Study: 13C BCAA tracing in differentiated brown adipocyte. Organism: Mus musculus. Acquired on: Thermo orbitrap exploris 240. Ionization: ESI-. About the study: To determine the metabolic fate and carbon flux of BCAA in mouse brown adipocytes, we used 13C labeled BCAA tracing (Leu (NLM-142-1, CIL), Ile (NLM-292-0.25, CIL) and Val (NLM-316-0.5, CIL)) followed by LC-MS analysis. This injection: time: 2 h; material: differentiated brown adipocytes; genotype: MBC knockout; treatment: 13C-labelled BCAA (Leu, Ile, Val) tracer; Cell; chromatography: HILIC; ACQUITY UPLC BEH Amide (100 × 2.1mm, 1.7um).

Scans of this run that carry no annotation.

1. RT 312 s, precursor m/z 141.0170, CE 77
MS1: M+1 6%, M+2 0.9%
n	peak_mz	height
1	59.0139	10000

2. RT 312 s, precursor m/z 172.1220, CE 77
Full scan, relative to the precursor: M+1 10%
n	peak_mz	height
1	41.9986	542
2	44.0066	378
3	59.9041	411
4	61.9884	1259
5	73.0154	3669
6	76.9701	1652
7	134.0479	498
8	154.0892	8950
9	154.9476	3884
10	172.1220	10000

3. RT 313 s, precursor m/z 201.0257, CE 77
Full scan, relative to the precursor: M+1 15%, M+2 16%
n	peak_mz	height
1	59.0139	10000
2	157.0358	637
3	159.0150	226
4	201.0256	1152

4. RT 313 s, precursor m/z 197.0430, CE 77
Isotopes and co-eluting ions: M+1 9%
n	peak_mz	height
1	53.0750	372
2	61.9884	10000
3	76.9701	600
4	99.9305	339
5	126.0564	444
6	126.9055	311
7	129.8873	363
8	138.9752	305
9	178.9843	1162

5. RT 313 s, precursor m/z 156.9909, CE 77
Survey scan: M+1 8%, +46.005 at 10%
n	peak_mz	height
1	40.0366	249
2	57.9968	218
3	59.0139	10000
4	112.9226	2404

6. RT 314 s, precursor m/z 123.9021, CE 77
n	peak_mz	height
1	41.9986	101
2	52.0563	83
3	57.9895	78
4	61.9884	148
5	70.9795	81
6	85.9201	82
7	94.0299	180
8	109.1495	71
9	123.9023	10000

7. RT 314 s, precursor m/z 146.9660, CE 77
n	peak_mz	height
1	45.9935	331
2	61.9884	10000

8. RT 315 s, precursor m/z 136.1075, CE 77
n	peak_mz	height
1	136.1076	10000

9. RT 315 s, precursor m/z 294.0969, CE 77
n	peak_mz	height
1	59.0139	853
2	135.1043	295
3	136.1076	10000
4	250.0703	341
5	252.0865	349
6	294.0970	3262

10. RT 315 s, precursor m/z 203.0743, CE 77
n	peak_mz	height
1	49.4982	1398
2	54.6636	1547
3	59.0139	10000
4	61.9885	3032
5	67.7736	1251
6	74.5371	1318
7	85.5838	1312
8	113.4453	1442
9	119.1988	1392
10	125.5074	1326

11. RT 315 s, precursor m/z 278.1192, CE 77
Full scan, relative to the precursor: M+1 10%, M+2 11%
n	peak_mz	height
1	59.0139	1133
2	61.9884	401
3	136.1076	10000
4	234.0927	286
5	236.1090	908
6	278.1195	2241

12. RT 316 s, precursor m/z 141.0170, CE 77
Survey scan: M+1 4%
n	peak_mz	height
1	59.0139	10000

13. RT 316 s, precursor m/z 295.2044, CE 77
n	peak_mz	height
1	61.9884	313
2	78.9592	461
3	136.1076	10000
4	295.2053	442

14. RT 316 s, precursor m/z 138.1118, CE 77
n	peak_mz	height
1	42.0034	313
2	42.9997	441
3	46.0501	233
4	47.9572	207
5	66.0098	710
6	74.1005	234
7	94.0302	250
8	111.9376	430
9	138.1119	10000

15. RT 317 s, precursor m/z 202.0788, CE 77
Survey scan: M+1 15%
n	peak_mz	height
1	59.0139	10000
2	60.0173	267
3	61.9884	1670
4	66.0099	231
5	116.0507	287
6	159.0335	571
7	174.9929	477

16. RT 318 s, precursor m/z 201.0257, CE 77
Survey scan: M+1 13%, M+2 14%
n	peak_mz	height
1	59.0139	10000
2	157.0358	660
3	159.0152	246
4	201.0257	1182

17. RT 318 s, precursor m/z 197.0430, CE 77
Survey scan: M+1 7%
n	peak_mz	height
1	45.9935	302
2	61.9884	10000
3	76.9701	572
4	126.0565	407
5	154.9478	239
6	178.9836	913

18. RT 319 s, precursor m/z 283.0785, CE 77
n	peak_mz	height
1	57.9758	362
2	59.0139	4788
3	61.9883	10000
4	91.0196	202
5	95.0501	223
6	99.9442	240
7	111.0315	221
8	157.0353	513
9	164.0899	218
10	200.9763	205
11	201.0255	3736
12	210.8661	201
13	237.0024	221
14	244.0349	201

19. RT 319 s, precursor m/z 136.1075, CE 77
n	peak_mz	height
1	136.1076	10000

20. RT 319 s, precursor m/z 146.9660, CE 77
n	peak_mz	height
1	45.9935	298
2	61.9884	10000

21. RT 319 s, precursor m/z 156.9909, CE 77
n	peak_mz	height
1	59.0139	10000
2	61.9884	5381
3	112.9226	1685

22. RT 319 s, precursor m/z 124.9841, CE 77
n	peak_mz	height
1	45.9934	365
2	61.9884	10000

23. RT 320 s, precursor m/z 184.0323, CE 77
n	peak_mz	height
1	45.9936	360
2	61.9883	10000
3	79.9576	314
4	96.9603	218
5	184.0287	285

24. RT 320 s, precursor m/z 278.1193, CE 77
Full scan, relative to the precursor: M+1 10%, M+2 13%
n	peak_mz	height
1	59.0139	1344
2	61.9884	3364
3	136.1075	10000
4	195.9336	334
5	234.0940	260
6	236.1087	949
7	278.1190	2074

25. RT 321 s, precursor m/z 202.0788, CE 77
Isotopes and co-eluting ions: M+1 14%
n	peak_mz	height
1	59.0139	10000
2	60.0174	205
3	61.9883	1113
4	80.9170	205
5	159.0334	718
6	161.0129	304
7	174.9927	407

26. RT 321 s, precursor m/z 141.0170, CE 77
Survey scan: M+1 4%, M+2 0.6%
n	peak_mz	height
1	59.0139	10000

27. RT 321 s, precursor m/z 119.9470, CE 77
n	peak_mz	height
1	61.9884	10000
2	79.9574	422
3	87.0608	252
4	100.9068	210
5	115.0132	212
6	119.9473	616

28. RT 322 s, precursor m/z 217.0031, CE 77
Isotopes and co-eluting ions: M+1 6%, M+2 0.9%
n	peak_mz	height
1	59.0139	10000
2	132.9820	317
3	174.9925	2598
4	217.0030	1611

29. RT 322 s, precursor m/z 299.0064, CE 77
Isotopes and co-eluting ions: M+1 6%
n	peak_mz	height
1	57.9900	439
2	59.0139	9482
3	61.9883	3440
4	65.9427	544
5	110.8458	472
6	149.0756	464
7	174.9925	3672
8	179.2189	490
9	217.0031	10000

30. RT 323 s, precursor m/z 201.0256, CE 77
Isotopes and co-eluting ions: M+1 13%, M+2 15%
n	peak_mz	height
1	59.0139	10000
2	157.0358	580
3	159.0149	263
4	201.0256	1090
